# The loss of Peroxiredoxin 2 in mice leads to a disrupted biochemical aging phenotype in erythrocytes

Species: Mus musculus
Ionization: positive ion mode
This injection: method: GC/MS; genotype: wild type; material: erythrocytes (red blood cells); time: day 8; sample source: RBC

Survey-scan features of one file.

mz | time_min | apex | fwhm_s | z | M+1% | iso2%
74.1 | 9.41 | 1.8e5 | 1 | - | - | -
59.0 | 9.41 | 7.2e4 | 2 | - | - | -
157.1 | 9.41 | 6.9e4 | 1 | - | - | -
218.2 | 9.41 | 6.7e4 | 1 | - | - | -
217.3 | 9.41 | 6.5e4 | 1 | - | - | -
155.0 | 9.41 | 6.4e4 | 1 | - | - | -
156.3 | 9.42 | 2.4e5 | 2 | - | - | -
230.3 | 9.42 | 5.8e4 | 1 | - | - | -
155.6 | 9.42 | 9.2e4 | 2 | - | - | -
206.5 | 9.44 | 1.7e5 | 1 | - | - | -
217.1 | 9.46 | 1.3e5 | 1 | - | - | -
128.1 | 9.46 | 1.0e5 | 1 | - | - | -
260.3 | 9.46 | 2.3e5 | 1 | - | - | -
261.3 | 9.46 | 7.9e4 | 1 | - | - | -
55.1 | 9.46 | 7.3e4 | 2 | - | - | -
71.8 | 9.46 | 5.9e4 | 1 | - | - | -
72.4 | 9.46 | 1.5e5 | 2 | - | - | -
75.9 | 9.47 | 6.0e4 | 1 | - | - | -
190.9 | 9.47 | 9.9e4 | 2 | - | - | -
131.0 | 9.47 | 6.1e4 | 4 | - | - | -
299.2 | 9.49 | 1.3e5 | 2 | - | - | -
129.1 | 9.50 | 1.8e5 | 1 | - | - | -
225.2 | 9.50 | 6.8e4 | 1 | - | - | -
133.2 | 9.50 | 9.1e4 | 2 | - | - | -
72.3 | 9.51 | 1.2e5 | 1 | - | - | -
149.1 | 9.51 | 9.2e4 | 2 | - | - | -
76.2 | 9.51 | 6.1e4 | 2 | - | - | -
304.2 | 9.56 | 1.1e5 | 1 | 1 | 28 | 28
329.2 | 9.56 | 7.6e4 | 2 | - | - | -
199.8 | 9.56 | 6.6e4 | 1 | - | - | -
419.3 | 9.56 | 6.2e4 | 1 | - | - | -
146.0 | 9.56 | 2.2e5 | 1 | - | - | -
202.2 | 9.56 | 2.1e5 | 1 | - | - | -
345.3 | 9.56 | 1.9e5 | 1 | 1 | 33 | 9
218.1 | 9.56 | 1.6e5 | 1 | - | - | -
211.1 | 9.56 | 1.6e5 | 1 | - | - | -
113.1 | 9.56 | 1.5e5 | 1 | - | - | -
344.3 | 9.56 | 1.5e5 | 1 | - | - | -
59.1 | 9.56 | 1.4e5 | 1 | 1 | 7 | -
129.1 | 9.56 | 1.3e5 | 1 | - | - | -
100.0 | 9.56 | 1.3e5 | 1 | - | - | -
189.1 | 9.56 | 9.1e4 | 1 | - | - | -
221.2 | 9.56 | 8.8e4 | 1 | 1 | 26 | -
206.2 | 9.56 | 8.2e4 | 6 | - | - | -
191.2 | 9.56 | 8.0e4 | 1 | - | - | -
114.0 | 9.56 | 7.4e4 | 1 | - | - | -
115.1 | 9.56 | 6.8e4 | 2 | - | - | -
320.3 | 9.56 | 6.2e4 | 1 | - | - | -
171.9 | 9.56 | 6.0e4 | 1 | - | - | -
131.4 | 9.56 | 5.9e4 | 2 | - | - | -
131.0 | 9.56 | 2.0e5 | 1 | - | - | -
139.0 | 9.56 | 1.8e5 | 1 | - | - | -
301.3 | 9.56 | 1.5e5 | 1 | 1 | 29 | -
200.3 | 9.56 | 1.5e5 | 1 | - | - | -
217.1 | 9.56 | 1.4e5 | 1 | - | - | -
145.2 | 9.56 | 1.2e5 | 2 | - | - | -
132.1 | 9.56 | 1.2e5 | 1 | - | - | -
214.3 | 9.56 | 1.1e5 | 1 | - | - | -
201.2 | 9.56 | 1.0e5 | 1 | - | - | -
154.3 | 9.56 | 9.5e4 | 1 | - | - | -
281.2 | 9.56 | 9.5e4 | 3 | - | - | -
212.3 | 9.56 | 7.4e4 | 1 | - | - | -
130.0 | 9.56 | 7.3e4 | 1 | - | - | -
134.1 | 9.56 | 6.9e4 | 1 | - | - | -
315.3 | 9.56 | 6.7e4 | 1 | - | - | -
114.3 | 9.56 | 6.5e4 | 2 | - | - | -
71.2 | 9.56 | 6.4e4 | 1 | - | - | -
140.3 | 9.56 | 6.0e4 | 1 | - | - | -
101.2 | 9.56 | 5.8e4 | 1 | - | - | -
215.5 | 9.57 | 1.3e5 | 1 | - | - | -
112.2 | 9.57 | 1.0e5 | 1 | - | - | -
282.2 | 9.61 | 6.1e4 | 2 | - | - | -
96.5 | 9.62 | 6.8e4 | 2 | - | - | -
71.9 | 9.62 | 7.8e4 | 3 | - | - | -
148.2 | 9.63 | 1.9e5 | 2 | - | - | -
218.1 | 9.63 | 2.2e5 | 2 | - | - | -
117.0 | 9.63 | 1.7e5 | 1 | - | - | -
103.1 | 9.63 | 1.7e5 | 1 | 1 | 15 | -
133.1 | 9.63 | 1.3e5 | 2 | 1 | 10 | -
130.7 | 9.63 | 8.5e4 | 1 | - | - | -
130.0 | 9.63 | 8.4e4 | 1 | - | - | -
204.2 | 9.63 | 7.9e4 | 2 | - | - | -
231.2 | 9.63 | 6.7e4 | 1 | - | - | -
288.2 | 9.63 | 6.6e4 | 1 | - | - | -
169.1 | 9.63 | 6.2e4 | 1 | - | - | -
219.2 | 9.63 | 6.2e4 | 2 | - | - | -
205.2 | 9.63 | 6.1e4 | 2 | - | - | -
116.2 | 9.63 | 5.9e4 | 2 | - | - | -
191.2 | 9.63 | 1.5e5 | 2 | - | - | -
59.1 | 9.63 | 1.4e5 | 1 | 1 | 11 | 15
128.4 | 9.63 | 1.2e5 | 3 | - | - | -
132.7 | 9.63 | 9.0e4 | 2 | - | - | -
149.0 | 9.63 | 8.9e4 | 2 | - | - | -
145.6 | 9.63 | 8.8e4 | 1 | - | - | -
155.2 | 9.63 | 8.5e4 | 1 | - | - | -
71.2 | 9.63 | 8.0e4 | 2 | - | - | -
143.2 | 9.63 | 6.4e4 | 2 | - | - | -
191.0 | 9.64 | 1.3e5 | 2 | - | - | -
206.3 | 9.64 | 8.4e4 | 2 | - | - | -
209.1 | 9.65 | 7.9e4 | 2 | - | - | -
95.6 | 9.66 | 6.5e4 | 2 | - | - | -
145.7 | 9.66 | 8.8e4 | 1 | - | - | -
206.6 | 9.67 | 1.6e5 | 2 | - | - | -
209.3 | 9.69 | 6.2e4 | 1 | - | - | -
96.1 | 9.71 | 1.1e5 | 2 | - | - | -
98.2 | 9.71 | 1.6e5 | 2 | - | - | -
71.1 | 9.71 | 2.7e5 | 2 | - | - | -
115.1 | 9.71 | 2.4e5 | 1 | - | - | -
267.3 | 9.71 | 1.9e5 | 1 | - | - | -
68.2 | 9.71 | 1.8e5 | 2 | - | - | -
171.2 | 9.71 | 1.7e5 | 1 | - | - | -
111.2 | 9.71 | 1.6e5 | 1 | - | - | -
99.1 | 9.71 | 1.4e5 | 1 | - | - | -
89.1 | 9.71 | 1.4e5 | 1 | - | - | -
257.2 | 9.71 | 1.2e5 | 2 | 1 | 16 | -
267.9 | 9.71 | 1.2e5 | 1 | - | - | -
200.6 | 9.71 | 1.2e5 | 1 | - | - | -
226.3 | 9.71 | 1.1e5 | 1 | - | - | -
87.0 | 9.71 | 9.9e4 | 2 | - | - | -
92.9 | 9.71 | 9.2e4 | 2 | - | - | -
91.1 | 9.71 | 8.5e4 | 1 | - | - | -
85.0 | 9.71 | 8.2e4 | 1 | - | - | -
135.1 | 9.71 | 7.9e4 | 2 | - | - | -
109.3 | 9.71 | 7.8e4 | 1 | - | - | -
112.2 | 9.71 | 7.7e4 | 1 | - | - | -
106.6 | 9.71 | 7.3e4 | 1 | - | - | -
188.2 | 9.71 | 6.9e4 | 2 | - | - | -
60.0 | 9.71 | 6.5e4 | 2 | - | - | -
78.4 | 9.71 | 6.1e4 | 2 | - | - | -
58.2 | 9.72 | 2.7e5 | 1 | - | - | -
269.9 | 9.72 | 2.5e5 | 2 | - | - | -
98.1 | 9.72 | 2.3e5 | 2 | - | - | -
144.1 | 9.72 | 2.3e5 | 2 | - | - | -
185.1 | 9.72 | 2.2e5 | 1 | - | - | -
53.2 | 9.72 | 2.2e5 | 1 | - | - | -
159.0 | 9.72 | 2.1e5 | 2 | - | - | -
54.1 | 9.72 | 2.0e5 | 1 | - | - | -
187.2 | 9.72 | 1.9e5 | 1 | - | - | -
84.1 | 9.72 | 1.7e5 | 1 | - | - | -
286.4 | 9.72 | 1.5e5 | 1 | - | - | -
105.1 | 9.72 | 1.4e5 | 1 | - | - | -
134.1 | 9.72 | 1.1e5 | 1 | - | - | -
157.3 | 9.72 | 1.1e5 | 1 | - | - | -
202.2 | 9.72 | 1.1e5 | 1 | - | - | -
142.4 | 9.72 | 1.1e5 | 2 | - | - | -
199.4 | 9.72 | 1.0e5 | 2 | - | - | -
86.0 | 9.72 | 9.7e4 | 1 | - | - | -
79.1 | 9.72 | 9.3e4 | 1 | - | - | -
215.3 | 9.72 | 9.1e4 | 2 | - | - | -
186.2 | 9.72 | 9.0e4 | 1 | - | - | -
93.1 | 9.72 | 8.3e4 | 2 | - | - | -
80.2 | 9.72 | 7.6e4 | 1 | - | - | -
266.3 | 9.72 | 7.1e4 | 1 | - | - | -
109.0 | 9.72 | 7.1e4 | 1 | - | - | -
66.1 | 9.72 | 6.4e4 | 2 | - | - | -
125.1 | 9.72 | 6.4e4 | 1 | - | - | -
82.2 | 9.72 | 6.3e4 | 1 | - | - | -
242.1 | 9.72 | 5.8e4 | 1 | - | - | -
70.1 | 9.72 | 2.5e5 | 1 | - | - | -
94.2 | 9.72 | 7.8e4 | 2 | - | - | -
205.9 | 9.72 | 6.3e4 | 7 | - | - | -
203.3 | 9.73 | 6.9e4 | 1 | - | - | -
206.6 | 9.73 | 1.8e5 | 2 | - | - | -
103.1 | 9.74 | 1.6e5 | 1 | - | - | -
148.1 | 9.74 | 1.4e5 | 1 | - | - | -
209.3 | 9.74 | 1.2e5 | 2 | 1 | 26 | -
241.2 | 9.74 | 9.7e4 | 2 | - | - | -
356.2 | 9.74 | 9.7e4 | 1 | - | - | -
225.0 | 9.74 | 9.2e4 | 1 | - | - | -
314.1 | 9.74 | 9.1e4 | 1 | - | - | -
218.2 | 9.74 | 8.6e4 | 1 | - | - | -
328.2 | 9.74 | 8.6e4 | 1 | - | - | -
297.1 | 9.74 | 8.5e4 | 1 | - | - | -
193.0 | 9.74 | 7.0e4 | 2 | - | - | -
211.0 | 9.74 | 2.4e5 | 1 | - | - | -
101.1 | 9.74 | 1.5e5 | 1 | - | - | -
387.2 | 9.74 | 1.3e5 | 1 | - | - | -
445.3 | 9.74 | 8.4e4 | 1 | 1 | 27 | -
285.0 | 9.74 | 7.1e4 | 1 | - | - | -
341.0 | 9.74 | 6.6e4 | 2 | - | - | -
315.4 | 9.75 | 1.4e5 | 2 | - | - | -
69.1 | 9.77 | 8.7e4 | 2 | - | - | -
191.1 | 9.79 | 8.5e4 | 5 | - | - | -
129.1 | 9.80 | 7.6e4 | 1 | - | - | -
341.1 | 9.80 | 6.0e4 | 2 | 1 | 23 | -
281.2 | 9.81 | 1.1e5 | 6 | 1 | 30 | -
76.1 | 9.81 | 5.8e4 | 2 | - | - | -
269.2 | 9.83 | 1.4e5 | 1 | - | - | -
154.1 | 9.83 | 1.8e5 | 1 | - | - | -
149.1 | 9.83 | 1.2e5 | 3 | - | - | -
119.1 | 9.83 | 9.2e4 | 2 | - | - | -
223.0 | 9.83 | 8.3e4 | 1 | - | - | -
346.2 | 9.83 | 7.3e4 | 1 | - | - | -
77.1 | 9.83 | 1.5e5 | 6 | - | - | -
158.2 | 9.83 | 1.0e5 | 1 | - | - | -
165.2 | 9.83 | 6.5e4 | 2 | - | - | -
268.0 | 9.83 | 5.9e4 | 1 | - | - | -
245.3 | 9.84 | 1.5e5 | 1 | 1 | 22 | 12
128.2 | 9.84 | 1.2e5 | 1 | - | - | -
148.1 | 9.84 | 1.0e5 | 4 | - | - | -
